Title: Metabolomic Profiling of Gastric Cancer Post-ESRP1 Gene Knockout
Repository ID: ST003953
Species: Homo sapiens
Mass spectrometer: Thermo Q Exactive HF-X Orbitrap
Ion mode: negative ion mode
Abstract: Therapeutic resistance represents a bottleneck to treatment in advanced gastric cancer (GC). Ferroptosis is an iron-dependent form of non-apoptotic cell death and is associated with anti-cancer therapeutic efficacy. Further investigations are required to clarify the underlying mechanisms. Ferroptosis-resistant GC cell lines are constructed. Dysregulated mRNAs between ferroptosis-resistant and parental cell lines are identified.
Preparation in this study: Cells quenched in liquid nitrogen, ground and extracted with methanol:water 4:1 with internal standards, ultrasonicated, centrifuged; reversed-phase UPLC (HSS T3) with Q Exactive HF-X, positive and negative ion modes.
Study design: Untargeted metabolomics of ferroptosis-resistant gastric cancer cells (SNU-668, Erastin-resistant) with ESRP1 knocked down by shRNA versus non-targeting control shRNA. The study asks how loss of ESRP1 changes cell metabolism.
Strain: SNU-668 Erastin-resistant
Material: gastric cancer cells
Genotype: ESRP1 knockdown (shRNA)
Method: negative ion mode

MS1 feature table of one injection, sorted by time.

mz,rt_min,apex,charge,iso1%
112.9845,5.35,3.6e6,-,-
120.9538,5.35,2.1e6,-,-
108.9009,5.35,1.5e6,-,-
303.1380,5.35,3.4e5,-,-
144.8688,5.37,3.6e5,-,-
264.1813,5.38,4.8e5,-,-
330.9172,5.38,3.7e5,-,-
91.0062,5.38,3.5e5,-,-
82.9708,5.39,2.1e6,-,-
111.0189,5.39,1.7e6,-,-
92.0059,5.40,1.4e6,-,-
162.8011,5.41,3.3e5,-,-
89.0083,5.41,3.1e5,-,-
91.0068,5.41,3.3e5,-,-
197.8573,5.42,3.0e5,-,-
858.9136,5.43,3.6e5,2,67
108.9009,5.44,1.6e6,-,-
112.9845,5.45,3.5e6,-,-
572.2530,5.48,5.6e5,2,51
168.8354,5.48,5.1e5,-,-
91.0059,5.48,3.5e5,-,-
96.9210,5.51,8.6e5,-,-
172.8296,5.51,3.9e5,-,-
139.0061,5.51,7.8e5,-,-
228.0243,5.51,3.9e5,-,-
197.7571,5.51,3.5e5,-,-
226.0272,5.52,9.0e5,-,-
170.8324,5.52,7.2e5,-,-
102.9876,5.52,3.4e5,-,-
182.9739,5.52,3.4e5,-,-
150.9531,5.52,3.3e5,-,-
138.9494,5.52,3.0e5,-,-
112.9845,5.52,3.5e6,-,-
116.0707,5.52,8.1e5,-,-
241.0537,5.52,8.0e5,-,-
134.8826,5.53,7.9e5,-,-
322.8855,5.53,4.0e5,-,-
159.9812,5.53,3.8e5,-,-
772.3363,5.54,8.1e5,1,34
189.1126,5.54,6.2e5,-,-
